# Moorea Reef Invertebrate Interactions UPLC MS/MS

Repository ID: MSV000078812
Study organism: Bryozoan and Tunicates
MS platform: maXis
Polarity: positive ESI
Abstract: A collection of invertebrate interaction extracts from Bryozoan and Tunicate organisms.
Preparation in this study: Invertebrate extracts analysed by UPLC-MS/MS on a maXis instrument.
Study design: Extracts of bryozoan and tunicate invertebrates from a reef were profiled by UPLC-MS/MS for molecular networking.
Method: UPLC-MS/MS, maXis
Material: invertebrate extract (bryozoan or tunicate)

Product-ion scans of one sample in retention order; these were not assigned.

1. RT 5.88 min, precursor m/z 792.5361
184.073: 23.3
185.082: 20.7
249.263: 13.9
367.653: 15.4
376.318: 15.4
378.331: 37.2
379.348: 27.8
422.361: 14.3
435.182: 13.9
435.991: 17.7
437.196: 100.0
438.194: 25.2
439.186: 13.2
568.800: 13.9
614.718: 19.9
648.242: 28.6
665.184: 17.7
679.775: 13.2
722.680: 13.2
731.535: 14.3
790.480: 13.5
790.536: 15.4

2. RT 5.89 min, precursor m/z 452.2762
97.107: 39.4
115.077: 35.4
123.117: 38.6
125.024: 52.0
135.126: 35.4
149.138: 39.4
219.120: 37.0
231.927: 51.2
279.944: 43.3
280.261: 59.0
311.256: 100.0
311.909: 34.6
312.261: 52.0
313.274: 40.2
314.271: 34.6
324.035: 44.9
352.119: 40.2
359.872: 37.0
365.330: 37.8
410.739: 34.6
427.091: 34.6
430.320: 37.8

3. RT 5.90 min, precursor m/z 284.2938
102.101: 10.1
121.104: 17.7
124.995: 10.9
134.936: 21.8
149.060: 8.3
150.057: 16.4
154.952: 10.4
178.929: 9.4
188.966: 9.9
200.948: 12.0
202.827: 11.2
208.090: 12.7
208.920: 10.7
209.930: 13.8
210.992: 11.2
215.885: 13.5
216.944: 10.7
226.989: 10.4
244.935: 9.1
256.006: 8.3
282.285: 16.6
284.293: 100.0

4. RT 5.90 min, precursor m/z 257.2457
97.000: 30.0
110.951: 45.5
112.993: 30.0
119.085: 46.4
123.042: 45.5
136.082: 30.0
156.046: 52.7
188.979: 38.2
198.916: 100.0
198.945: 56.3
199.914: 38.2
199.987: 46.4
200.922: 38.2
201.919: 40.0
209.026: 39.1
215.955: 30.0
216.959: 40.9
218.935: 42.7
230.929: 36.4
234.945: 97.3
236.947: 38.2
252.944: 37.3

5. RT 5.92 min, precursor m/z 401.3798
59.921: 8.6
102.094: 9.9
133.108: 7.8
138.127: 6.7
205.031: 6.9
212.192: 7.5
213.036: 8.5
214.916: 8.9
228.240: 7.7
239.038: 9.4
262.909: 7.7
271.843: 7.0
286.154: 9.7
292.242: 7.2
312.329: 10.0
320.333: 6.7
338.341: 100.0
338.396: 14.6
339.344: 45.7
340.352: 9.7
364.406: 6.9
401.382: 21.0

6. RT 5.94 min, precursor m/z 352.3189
102.101: 46.1
106.089: 54.0
107.072: 62.9
109.101: 57.3
117.073: 50.6
123.130: 48.3
130.999: 50.6
165.047: 48.3
183.082: 67.4
184.093: 42.7
205.051: 44.9
208.210: 59.6
211.136: 56.2
218.900: 55.1
222.905: 38.2
229.950: 44.9
251.948: 50.6
280.007: 47.2
285.169: 62.9
304.885: 42.7
336.326: 74.2
338.339: 100.0

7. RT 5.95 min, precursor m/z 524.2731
110.071: 28.9
120.967: 28.3
163.162: 26.1
164.005: 31.1
173.134: 25.0
195.012: 35.0
264.017: 31.7
292.855: 25.0
292.896: 25.0
344.919: 28.9
361.263: 28.3
381.829: 27.2
383.251: 28.9
386.663: 33.9
401.277: 27.2
420.985: 27.8
421.985: 30.0
428.379: 33.3
431.856: 28.9
463.206: 26.7
469.960: 31.7
481.220: 100.0

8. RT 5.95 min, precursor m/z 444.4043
129.048: 18.0
132.100: 16.4
147.114: 17.2
158.969: 17.6
164.917: 20.0
203.108: 17.6
258.142: 17.2
323.112: 21.2
332.195: 17.2
338.338: 16.4
368.893: 18.4
380.349: 17.6
381.897: 19.6
382.209: 18.8
382.366: 61.2
383.360: 20.4
407.328: 16.8
429.157: 18.0
441.365: 26.0
442.201: 20.8
442.390: 36.0
444.401: 100.0

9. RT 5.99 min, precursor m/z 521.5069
120.964: 23.8
120.979: 14.9
135.050: 14.6
164.008: 25.7
169.078: 15.9
184.074: 49.8
190.978: 15.6
272.263: 14.9
390.863: 16.2
395.486: 14.9
424.473: 20.6
430.894: 15.9
451.480: 23.2
451.511: 18.1
452.005: 16.2
473.114: 17.1
480.933: 14.9
481.232: 100.0
481.287: 17.8
498.499: 31.1
499.000: 16.5
507.495: 15.2

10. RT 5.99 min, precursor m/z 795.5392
105.008: 33.3
135.001: 34.2
184.073: 77.5
282.934: 31.5
288.961: 34.2
303.051: 32.4
378.346: 49.6
435.174: 32.4
437.189: 54.1
438.195: 34.2
439.183: 27.0
439.220: 27.0
446.276: 28.8
609.865: 40.6
610.017: 34.2
681.187: 28.8
688.756: 34.2
697.863: 35.1
698.189: 33.3
725.619: 27.9
793.575: 35.1
795.545: 100.0

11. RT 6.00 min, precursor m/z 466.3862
104.108: 50.8
129.055: 31.3
129.091: 34.7
147.112: 39.0
157.072: 33.1
163.111: 34.7
254.144: 35.6
276.001: 39.8
297.969: 31.3
313.207: 32.2
323.266: 40.7
324.978: 42.4
326.891: 31.3
354.875: 41.5
357.353: 37.3
374.118: 33.9
417.844: 42.4
437.400: 32.2
438.220: 32.2
455.199: 35.6
464.428: 42.4
466.382: 100.0

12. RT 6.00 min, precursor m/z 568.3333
68.964: 29.7
76.037: 33.5
104.105: 45.2
132.952: 29.7
146.982: 58.1
155.104: 28.4
184.073: 100.0
226.950: 39.4
248.993: 30.3
258.104: 34.2
280.910: 29.7
334.898: 34.8
383.249: 38.1
398.863: 29.0
413.004: 28.4
436.764: 27.1
451.506: 36.1
454.787: 27.1
507.259: 49.7
508.253: 54.8
528.106: 29.7
549.327: 27.7

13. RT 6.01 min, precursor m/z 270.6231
67.924: 18.9
105.008: 19.8
132.996: 20.2
136.931: 100.0
140.133: 27.3
144.007: 24.8
154.939: 58.8
154.965: 23.1
170.914: 21.4
173.147: 23.1
192.958: 21.4
205.054: 20.2
210.966: 90.8
211.003: 19.8
222.024: 21.0
225.040: 18.9
227.220: 24.4
228.974: 50.0
242.245: 22.3
246.985: 19.3
263.110: 22.7
263.969: 19.3

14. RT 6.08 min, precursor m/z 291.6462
83.943: 14.3
105.002: 12.8
111.089: 12.3
112.993: 11.4
136.933: 13.8
151.065: 12.1
153.087: 12.1
161.095: 12.6
174.903: 12.3
180.955: 12.3
184.071: 16.5
193.125: 12.8
203.976: 12.8
222.986: 12.1
233.092: 14.3
236.980: 12.8
240.102: 18.9
241.072: 13.8
249.183: 100.0
250.187: 28.3
255.131: 11.6
271.116: 11.6

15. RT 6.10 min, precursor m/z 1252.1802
290.257: 53.1
331.188: 100.0
331.359: 15.3
331.815: 14.3
331.891: 17.3
335.984: 24.5
349.199: 50.0
437.176: 46.9
516.302: 26.5
645.233: 32.6
748.546: 31.6
751.640: 26.5
943.981: 45.9
944.056: 32.6
944.979: 27.5
972.445: 29.6
1054.767: 31.6
1129.197: 31.6
1129.631: 37.7
1130.313: 38.8
1176.228: 40.8
1209.530: 20.4

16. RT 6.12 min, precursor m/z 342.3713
140.112: 36.6
156.148: 25.2
162.949: 31.3
172.168: 32.1
173.928: 35.1
174.191: 22.9
174.897: 29.0
187.027: 34.4
195.070: 25.2
213.042: 32.8
216.976: 42.0
224.890: 33.6
226.013: 26.7
230.249: 28.2
233.107: 39.7
240.230: 24.4
251.901: 28.2
286.326: 25.2
313.200: 24.4
324.368: 29.0
327.352: 33.6
342.375: 100.0

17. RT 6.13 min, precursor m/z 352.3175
95.087: 23.8
109.105: 19.7
113.982: 20.2
149.133: 22.3
159.162: 27.0
164.999: 20.7
168.100: 20.7
168.167: 23.8
188.949: 20.7
212.927: 22.8
218.887: 24.4
232.870: 21.8
252.925: 23.3
258.887: 19.7
276.947: 20.7
278.856: 21.8
294.313: 37.3
304.899: 21.2
320.871: 22.3
336.326: 100.0
337.329: 37.8
338.341: 51.8

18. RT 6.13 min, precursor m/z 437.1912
113.016: 54.2
115.985: 62.6
128.067: 67.5
132.107: 60.3
180.962: 63.9
266.277: 87.9
267.285: 86.8
272.920: 56.6
284.291: 49.4
301.264: 51.8
322.901: 50.6
324.031: 67.5
329.172: 50.6
349.876: 57.8
352.851: 61.4
360.873: 69.9
368.992: 59.0
386.378: 54.2
396.348: 57.8
432.849: 67.5
434.377: 100.0
437.187: 49.4

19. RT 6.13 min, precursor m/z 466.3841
129.052: 25.5
139.104: 24.0
165.162: 26.0
191.146: 26.0
197.984: 21.9
233.244: 20.8
266.276: 22.9
284.293: 22.4
288.896: 25.0
325.270: 34.9
337.253: 38.0
352.306: 26.6
352.339: 22.9
352.873: 22.4
357.356: 20.8
366.151: 26.6
378.203: 22.9
388.880: 25.0
398.890: 24.5
463.417: 24.5
464.365: 33.9
466.382: 100.0

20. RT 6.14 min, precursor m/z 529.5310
103.038: 27.3
131.001: 27.3
133.097: 26.8
141.055: 26.8
149.012: 24.4
168.074: 22.5
208.825: 21.1
256.262: 100.0
257.266: 26.3
258.276: 21.1
269.233: 20.6
278.920: 22.5
285.292: 22.5
305.042: 23.4
316.033: 19.1
318.953: 35.4
341.171: 21.5
373.941: 21.5
424.834: 24.4
433.474: 24.9
441.215: 22.5
450.825: 21.5

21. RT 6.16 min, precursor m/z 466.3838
136.935: 36.4
184.071: 32.9
212.164: 32.2
245.153: 28.7
264.259: 30.8
281.076: 32.9
284.961: 30.8
326.278: 28.0
327.290: 33.6
334.865: 35.7
344.118: 36.4
349.928: 30.1
352.325: 62.3
356.353: 28.0
357.365: 32.2
359.872: 33.6
390.820: 39.9
401.871: 29.4
402.473: 43.4
463.399: 39.2
464.371: 88.8
466.382: 100.0

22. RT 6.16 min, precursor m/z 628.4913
82.035: 12.9
111.041: 10.7
121.064: 7.9
184.068: 9.0
191.195: 7.4
208.159: 9.0
233.022: 8.3
297.248: 11.7
301.131: 8.8
328.238: 8.8
352.317: 100.0
353.319: 44.5
353.378: 9.0
354.310: 8.6
376.314: 9.0
388.841: 10.0
439.178: 9.5
480.950: 11.9
481.784: 8.8
529.359: 9.8
582.136: 9.8
584.307: 7.9

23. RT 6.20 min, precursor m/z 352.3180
129.075: 74.2
134.943: 64.5
134.960: 27.4
174.948: 51.6
176.950: 66.1
203.093: 56.4
205.191: 32.3
239.051: 70.9
253.077: 48.4
254.919: 38.7
284.193: 100.0
293.090: 66.1
295.188: 80.7
298.893: 66.1
301.198: 41.9
324.218: 75.8
332.914: 43.6
335.375: 59.7
336.323: 59.7
336.377: 54.8
336.874: 16.1
338.331: 74.2

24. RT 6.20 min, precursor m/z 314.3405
57.071: 17.0
123.002: 13.4
146.149: 12.5
154.164: 16.4
174.182: 36.1
192.065: 12.5
194.915: 16.1
198.219: 13.7
202.218: 20.0
222.935: 14.6
240.267: 16.7
245.070: 12.5
258.278: 100.0
258.891: 12.2
259.284: 25.4
260.908: 16.7
278.907: 12.5
294.946: 14.3
295.918: 23.3
296.327: 12.5
312.331: 13.7
314.340: 59.7

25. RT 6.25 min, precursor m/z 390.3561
149.024: 35.5
150.109: 27.8
162.108: 25.4
172.951: 26.0
173.975: 33.1
174.958: 30.2
190.080: 36.1
208.986: 30.8
214.179: 32.0
229.923: 30.8
256.262: 97.7
269.060: 29.6
292.902: 26.0
294.931: 29.6
298.307: 100.0
299.316: 27.2
307.126: 26.6
326.345: 36.7
342.335: 40.2
343.340: 47.3
368.881: 27.2
390.353: 91.7

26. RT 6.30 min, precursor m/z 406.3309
102.102: 35.1
105.071: 41.0
133.065: 23.4
133.090: 22.4
141.051: 29.3
177.090: 100.0
178.103: 28.8
195.065: 27.8
195.087: 29.3
199.240: 27.3
202.969: 21.9
215.252: 22.9
256.263: 53.2
257.267: 41.9
282.271: 21.0
285.065: 20.5
297.238: 21.0
311.222: 22.4
339.227: 19.0
348.895: 19.5
349.355: 21.5
361.232: 21.5

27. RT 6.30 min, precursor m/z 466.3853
85.882: 24.6
124.123: 19.8
157.082: 19.8
166.092: 19.8
177.088: 16.8
178.934: 19.8
198.057: 18.1
266.274: 24.1
268.232: 22.8
326.873: 17.7
331.895: 20.7
341.180: 16.8
349.850: 18.5
357.345: 17.2
379.900: 19.0
397.200: 19.4
401.182: 19.4
405.180: 17.2
419.178: 18.5
428.853: 22.0
463.314: 23.7
466.385: 100.0

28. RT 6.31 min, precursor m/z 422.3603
55.914: 7.9
136.928: 7.2
147.080: 8.9
149.017: 8.2
149.091: 14.2
226.839: 6.8
256.262: 7.1
256.324: 7.1
284.290: 7.2
311.193: 7.1
327.885: 7.9
331.880: 7.9
356.354: 7.4
358.353: 14.6
358.406: 7.1
369.868: 6.8
381.164: 7.4
394.323: 8.0
419.391: 7.4
420.184: 7.2
420.317: 6.9
422.358: 100.0

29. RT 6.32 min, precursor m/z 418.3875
48.908: 13.1
102.091: 13.7
150.040: 23.8
215.024: 15.4
240.039: 14.2
253.169: 16.6
255.106: 14.2
256.262: 100.0
258.273: 25.3
268.294: 13.4
285.117: 18.0
294.863: 14.5
296.173: 16.0
309.914: 14.5
313.344: 14.8
324.321: 14.8
330.335: 14.5
330.896: 20.6
356.349: 81.4
357.361: 14.5
416.360: 13.4
418.385: 58.4

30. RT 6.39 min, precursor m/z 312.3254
84.022: 36.1
104.105: 25.2
118.918: 23.1
140.923: 29.2
168.045: 27.9
169.112: 32.0
186.921: 37.4
196.928: 24.5
212.860: 36.7
221.086: 28.6
227.937: 28.6
244.945: 23.8
246.991: 29.9
250.908: 25.9
251.901: 34.0
265.917: 26.5
268.920: 28.6
278.936: 27.9
294.315: 35.4
294.344: 29.2
294.919: 50.3
312.325: 100.0

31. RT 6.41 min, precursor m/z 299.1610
109.099: 35.2
130.999: 22.8
137.008: 46.7
140.928: 27.6
140.961: 41.9
142.975: 24.8
154.940: 42.8
157.990: 29.5
158.927: 32.4
165.071: 39.0
170.948: 23.8
172.949: 38.1
176.937: 100.0
192.871: 33.3
200.041: 49.5
210.969: 31.4
214.918: 48.6
227.142: 30.5
230.923: 32.4
233.955: 47.6
240.008: 53.3
297.218: 32.4

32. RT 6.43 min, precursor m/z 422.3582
102.085: 12.9
121.104: 15.4
125.002: 14.5
147.114: 15.4
149.031: 11.4
149.095: 28.3
235.180: 13.2
237.212: 12.0
245.091: 12.6
256.268: 18.5
282.024: 13.8
289.136: 11.7
290.898: 13.2
292.865: 14.5
307.154: 13.2
313.208: 16.0
322.308: 15.4
322.983: 17.2
367.336: 12.3
419.269: 12.3
420.361: 11.7
422.358: 100.0

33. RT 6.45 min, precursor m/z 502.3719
76.933: 12.1
104.110: 22.2
135.057: 12.7
176.992: 13.7
184.174: 12.4
200.200: 100.0
200.232: 13.4
201.209: 32.3
236.146: 15.0
255.011: 10.9
301.055: 12.7
309.218: 11.4
331.203: 12.4
357.225: 21.4
413.279: 14.2
417.141: 11.6
419.189: 11.6
430.792: 11.6
445.267: 28.9
445.344: 11.4
464.831: 11.4
502.375: 49.4

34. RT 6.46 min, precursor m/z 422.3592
101.089: 21.8
119.088: 24.9
149.094: 61.8
164.022: 25.3
184.071: 37.3
196.105: 21.8
229.161: 23.1
244.034: 22.7
246.938: 21.3
251.053: 24.4
256.260: 100.0
257.258: 22.2
274.157: 22.7
276.173: 21.8
281.160: 21.8
332.293: 23.1
348.902: 23.1
372.262: 28.0
376.318: 22.2
395.323: 37.3
420.273: 24.9
422.360: 97.3

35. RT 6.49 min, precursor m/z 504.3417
83.963: 15.5
97.117: 19.1
104.106: 25.7
146.980: 27.0
175.788: 14.5
189.993: 14.8
200.200: 100.0
228.235: 19.4
252.264: 14.8
256.267: 19.1
269.014: 15.1
290.270: 17.1
313.267: 15.8
340.387: 15.8
380.287: 16.8
393.064: 17.8
413.261: 14.8
429.846: 16.1
433.801: 16.4
445.271: 80.9
446.274: 18.1
502.372: 54.0

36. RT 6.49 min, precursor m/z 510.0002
155.010: 22.0
176.987: 17.9
184.080: 19.3
235.134: 20.6
326.309: 17.9
336.407: 28.7
341.291: 26.5
357.168: 19.7
370.882: 28.7
373.738: 23.3
376.754: 22.9
393.317: 19.3
402.757: 22.4
419.175: 20.6
429.829: 18.4
453.227: 18.8
465.294: 18.4
465.328: 25.6
477.300: 19.3
487.177: 18.8
507.329: 100.0
508.334: 21.5

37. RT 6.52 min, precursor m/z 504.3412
132.059: 13.4
142.944: 17.3
145.980: 17.7
149.131: 14.4
154.925: 15.7
195.003: 19.3
200.199: 100.0
201.202: 14.4
221.012: 14.7
233.155: 14.4
258.149: 15.0
285.001: 14.7
356.398: 13.7
358.093: 14.1
359.872: 17.0
367.088: 14.7
410.151: 19.0
417.389: 19.6
437.309: 16.0
444.257: 17.0
445.271: 23.5
502.376: 31.7

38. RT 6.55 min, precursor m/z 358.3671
102.093: 8.8
106.087: 6.8
113.916: 5.7
121.064: 6.2
149.024: 5.7
170.964: 5.5
200.872: 6.2
243.167: 7.3
245.063: 5.5
261.168: 8.2
265.272: 6.8
275.271: 6.1
296.334: 7.7
312.320: 6.1
314.339: 5.9
338.339: 6.4
340.353: 30.6
341.362: 7.7
342.364: 6.0
352.335: 5.7
356.360: 7.0
358.366: 100.0

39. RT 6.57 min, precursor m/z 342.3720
106.033: 17.8
135.029: 11.5
161.073: 17.1
174.184: 46.7
230.249: 15.6
231.249: 23.0
258.923: 17.1
268.255: 11.8
268.303: 16.5
276.183: 19.3
283.131: 16.2
286.302: 23.0
286.349: 14.6
288.315: 13.4
306.890: 12.8
312.323: 18.1
313.327: 12.5
317.194: 12.8
324.357: 11.8
326.341: 16.2
340.068: 13.1
342.373: 100.0

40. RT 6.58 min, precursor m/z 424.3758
172.118: 11.8
220.926: 15.7
233.864: 11.8
236.836: 13.3
240.920: 14.8
241.140: 16.3
256.259: 13.6
285.186: 13.3
295.205: 13.0
313.207: 12.4
318.754: 15.7
321.049: 11.8
331.215: 12.7
337.206: 13.6
340.119: 16.3
369.879: 13.0
375.204: 13.3
376.893: 12.1
404.271: 15.7
406.333: 14.5
410.772: 15.1
424.373: 100.0

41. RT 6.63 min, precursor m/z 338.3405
149.021: 23.1
174.185: 15.5
179.864: 16.3
180.919: 16.3
184.941: 15.9
198.968: 17.0
203.944: 18.6
207.210: 14.8
230.938: 16.7
269.922: 19.7
278.080: 15.5
285.962: 13.3
286.309: 12.9
294.310: 13.3
294.927: 17.0
295.314: 14.8
299.901: 20.5
304.899: 19.3
313.192: 18.2
313.904: 21.2
331.221: 19.7
338.339: 100.0

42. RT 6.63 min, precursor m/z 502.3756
102.089: 25.6
163.027: 28.1
165.035: 27.1
180.954: 20.7
199.153: 25.1
200.200: 100.0
201.202: 50.7
219.175: 36.0
220.205: 24.6
224.023: 19.7
228.229: 45.8
256.267: 23.2
287.090: 19.7
305.000: 22.2
312.134: 24.1
316.995: 20.7
322.997: 21.2
404.927: 20.2
460.210: 25.1
499.507: 20.2
500.400: 27.6
502.376: 76.9

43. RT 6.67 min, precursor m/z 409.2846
176.971: 49.5
183.993: 48.4
256.006: 51.6
263.171: 48.4
268.160: 68.8
293.901: 51.6
296.169: 72.0
300.287: 62.4
301.139: 79.6
302.138: 45.2
302.885: 47.3
322.940: 54.8
336.877: 53.8
342.226: 55.9
343.208: 47.3
347.314: 47.3
364.232: 52.7
364.859: 53.8
371.158: 100.0
378.869: 51.6
379.779: 55.9
386.065: 53.8

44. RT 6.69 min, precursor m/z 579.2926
80.080: 5.6
184.074: 11.5
184.109: 5.9
245.075: 5.8
256.270: 5.9
261.258: 4.9
264.124: 5.1
268.704: 5.3
301.140: 100.0
301.240: 5.1
302.144: 10.8
303.147: 4.8
311.243: 5.1
326.363: 4.6
339.181: 5.3
431.228: 6.5
465.272: 6.8
465.869: 5.9
479.821: 7.0
541.110: 5.6
543.116: 5.0
560.134: 6.8

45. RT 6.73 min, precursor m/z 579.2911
104.107: 36.1
167.142: 27.1
171.057: 24.1
184.073: 81.9
236.973: 28.9
248.262: 38.5
256.270: 24.7
301.142: 100.0
302.136: 53.6
318.116: 27.1
341.188: 28.3
391.166: 30.1
411.857: 24.7
419.843: 24.7
464.355: 28.3
472.301: 31.3
480.514: 26.5
541.118: 34.9
577.313: 28.9
577.379: 25.3
577.638: 29.5
579.298: 36.1

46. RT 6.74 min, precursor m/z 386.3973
95.084: 23.1
109.099: 21.7
154.945: 24.4
191.947: 27.6
212.239: 32.6
215.897: 22.2
216.195: 23.5
246.919: 25.3
272.884: 22.6
272.927: 25.3
273.137: 22.6
276.342: 26.2
282.947: 27.1
297.211: 22.6
308.145: 24.4
324.326: 56.5
324.361: 98.6
326.329: 21.7
341.181: 25.3
341.243: 24.0
355.351: 23.1
386.399: 100.0

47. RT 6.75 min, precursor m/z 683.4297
136.064: 11.3
151.041: 12.1
165.091: 12.7
186.073: 11.8
208.176: 11.5
235.055: 15.8
250.177: 10.4
283.114: 9.9
311.257: 12.4
313.218: 10.4
337.279: 14.4
349.006: 12.1
352.254: 16.1
444.744: 11.0
454.210: 13.5
500.201: 14.4
507.931: 12.4
522.772: 10.1
549.775: 11.8
568.454: 10.4
639.275: 10.1
683.438: 100.0

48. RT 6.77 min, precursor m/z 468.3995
140.147: 13.6
150.038: 13.4
162.021: 12.9
229.806: 13.1
243.956: 15.9
252.148: 16.5
261.740: 15.4
295.338: 12.6
318.847: 10.3
319.035: 11.3
319.152: 12.9
325.196: 12.9
327.240: 11.1
339.148: 10.8
339.225: 10.0
365.437: 10.8
372.873: 12.3
392.284: 11.6
410.256: 13.6
425.240: 10.8
448.279: 10.3
468.397: 100.0

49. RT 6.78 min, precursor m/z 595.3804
159.060: 13.3
184.071: 15.8
224.926: 12.7
256.267: 13.3
278.146: 14.6
298.175: 14.9
315.217: 16.7
359.182: 9.9
360.888: 13.9
383.241: 13.0
399.224: 13.9
425.781: 12.1
459.810: 14.2
468.793: 13.3
511.118: 12.4
532.444: 12.1
534.341: 10.2
538.390: 10.8
576.454: 24.5
577.467: 13.9
590.806: 14.2
595.376: 100.0

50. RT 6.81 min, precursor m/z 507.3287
97.060: 6.3
116.100: 8.1
124.933: 7.9
158.962: 8.1
198.769: 7.9
200.953: 6.3
215.144: 6.6
256.262: 6.4
256.964: 9.6
257.063: 6.4
277.179: 7.8
354.868: 7.9
361.686: 9.1
402.857: 7.8
422.230: 8.1
429.314: 9.9
459.298: 9.3
469.327: 6.4
487.366: 6.9
489.208: 6.4
504.386: 6.4
507.328: 100.0

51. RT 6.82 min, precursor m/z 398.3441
115.957: 29.3
129.096: 30.0
136.083: 28.7
155.017: 30.0
157.983: 30.7
167.062: 34.0
184.067: 35.3
184.103: 29.3
214.132: 29.3
244.167: 31.3
273.163: 29.3
297.917: 38.0
298.024: 29.3
304.833: 39.3
310.047: 34.0
314.261: 30.0
340.355: 44.0
354.315: 44.0
357.240: 36.7
382.310: 56.7
383.319: 34.7
398.345: 100.0

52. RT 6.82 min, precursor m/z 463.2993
99.079: 15.4
140.062: 13.0
166.128: 16.0
184.066: 13.9
196.953: 15.1
245.210: 15.1
254.979: 14.8
265.256: 14.5
303.096: 14.2
316.942: 16.3
316.988: 19.6
338.167: 13.0
374.330: 15.4
387.160: 13.3
388.856: 14.5
392.288: 15.1
394.347: 14.2
410.933: 13.6
415.275: 13.9
421.307: 13.6
437.190: 17.5
463.301: 100.0

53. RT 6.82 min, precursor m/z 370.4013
88.077: 24.3
106.088: 24.9
107.084: 30.5
223.916: 31.6
230.246: 29.9
235.766: 29.4
237.087: 24.9
256.095: 29.4
258.289: 29.4
268.186: 23.7
274.994: 32.8
311.295: 58.2
312.322: 50.8
313.098: 34.5
317.332: 24.3
324.324: 42.4
325.328: 39.6
326.334: 26.0
329.146: 24.3
354.886: 29.9
355.025: 24.3
370.403: 100.0

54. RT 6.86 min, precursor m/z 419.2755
128.045: 10.9
148.030: 11.1
154.941: 11.5
155.071: 13.5
161.060: 9.8
184.070: 25.9
199.257: 13.1
204.018: 10.0
208.101: 9.6
236.147: 9.6
239.149: 12.2
284.295: 17.9
285.172: 10.9
285.288: 12.0
293.175: 13.3
300.939: 10.0
305.194: 10.0
321.102: 12.2
329.886: 12.0
356.345: 10.0
361.201: 10.7
419.277: 100.0

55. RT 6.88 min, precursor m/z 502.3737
123.079: 2.5
164.185: 3.1
200.164: 2.6
200.199: 100.0
201.201: 8.0
228.096: 2.7
233.153: 2.8
249.149: 3.5
266.151: 3.8
274.272: 2.7
285.173: 2.9
339.042: 3.0
343.292: 2.5
356.710: 3.9
398.827: 2.7
406.465: 3.6
412.216: 2.8
444.810: 3.0
454.180: 2.7
473.412: 2.9
484.364: 4.7
502.371: 46.5

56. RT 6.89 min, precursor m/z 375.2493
91.051: 35.4
107.088: 44.4
119.868: 37.4
124.998: 41.4
169.099: 43.4
184.074: 100.0
198.132: 54.5
208.923: 37.4
216.889: 48.5
260.959: 40.4
263.145: 51.5
264.266: 34.4
287.121: 47.5
290.891: 38.4
296.193: 49.5
298.031: 59.6
308.903: 36.4
311.297: 38.4
312.298: 83.8
331.221: 63.6
354.883: 49.5
363.291: 41.4

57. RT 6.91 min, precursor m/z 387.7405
184.075: 41.7
191.137: 59.3
212.239: 53.9
239.008: 45.0
250.945: 47.2
251.238: 42.8
265.156: 43.9
287.158: 48.3
291.189: 60.4
293.167: 46.1
303.179: 38.5
305.184: 40.6
307.259: 48.3
311.155: 43.9
326.291: 39.6
335.182: 47.2
341.167: 100.0
343.189: 45.0
343.215: 39.6
344.181: 42.8
368.380: 43.9
370.886: 47.2

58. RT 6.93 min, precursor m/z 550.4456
102.089: 8.6
144.069: 10.6
165.053: 8.8
256.262: 76.3
258.269: 10.3
270.268: 7.8
272.149: 8.2
277.169: 8.6
293.172: 7.8
314.127: 8.8
321.201: 23.3
323.218: 8.8
382.817: 8.4
404.276: 8.6
424.490: 12.3
493.053: 18.3
509.089: 8.4
511.172: 8.8
547.343: 8.4
548.260: 10.1
548.484: 9.9
550.443: 100.0

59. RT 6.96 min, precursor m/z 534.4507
104.102: 33.5
121.100: 29.5
185.071: 28.2
203.105: 36.9
205.060: 29.5
227.142: 26.2
228.229: 29.5
256.263: 75.8
258.028: 27.5
260.995: 35.6
263.129: 36.2
270.292: 32.2
277.083: 26.2
288.241: 27.5
301.057: 26.9
395.272: 40.9
448.283: 32.2
473.257: 29.5
524.844: 29.5
531.414: 38.9
532.383: 43.6
534.450: 100.0

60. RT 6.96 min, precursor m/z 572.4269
104.115: 52.9
179.004: 44.2
181.193: 47.1
221.107: 37.5
246.005: 41.4
256.262: 83.6
257.261: 100.0
257.293: 42.3
262.037: 38.5
271.280: 50.0
272.254: 46.1
367.306: 42.3
392.860: 41.4
398.418: 39.4
420.704: 43.3
428.824: 45.2
442.491: 53.9
457.800: 42.3
459.337: 52.9
493.171: 39.4
539.152: 45.2
570.253: 42.3

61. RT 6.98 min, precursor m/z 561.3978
135.114: 24.2
158.065: 25.5
191.061: 37.3
247.013: 23.5
256.264: 54.2
261.187: 41.2
278.180: 24.2
279.265: 24.8
289.928: 28.1
321.127: 26.8
321.199: 21.6
334.149: 35.3
334.887: 22.2
350.691: 24.8
393.100: 28.1
420.920: 33.3
421.822: 24.8
443.164: 22.9
449.850: 29.4
465.260: 23.5
507.339: 28.1
561.394: 100.0

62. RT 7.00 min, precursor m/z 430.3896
96.089: 18.1
159.122: 17.0
184.069: 15.6
214.913: 15.9
225.031: 17.4
252.138: 15.6
255.230: 15.2
256.266: 73.9
274.190: 21.7
297.204: 18.8
300.881: 17.0
310.913: 15.9
311.290: 100.0
312.295: 15.2
333.200: 15.2
337.886: 15.2
341.180: 19.6
341.220: 19.6
350.315: 15.2
354.164: 23.2
355.201: 17.4
356.222: 15.6

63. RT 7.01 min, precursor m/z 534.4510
146.979: 28.6
184.074: 24.6
194.099: 34.9
207.964: 24.0
219.175: 45.1
228.234: 65.1
256.262: 63.4
257.264: 74.3
258.117: 41.7
267.190: 25.1
272.253: 25.1
368.316: 26.9
368.351: 24.6
438.220: 29.2
447.281: 25.1
455.899: 25.1
473.294: 28.6
481.186: 29.7
531.349: 25.1
531.403: 61.1
532.404: 62.3
534.447: 100.0
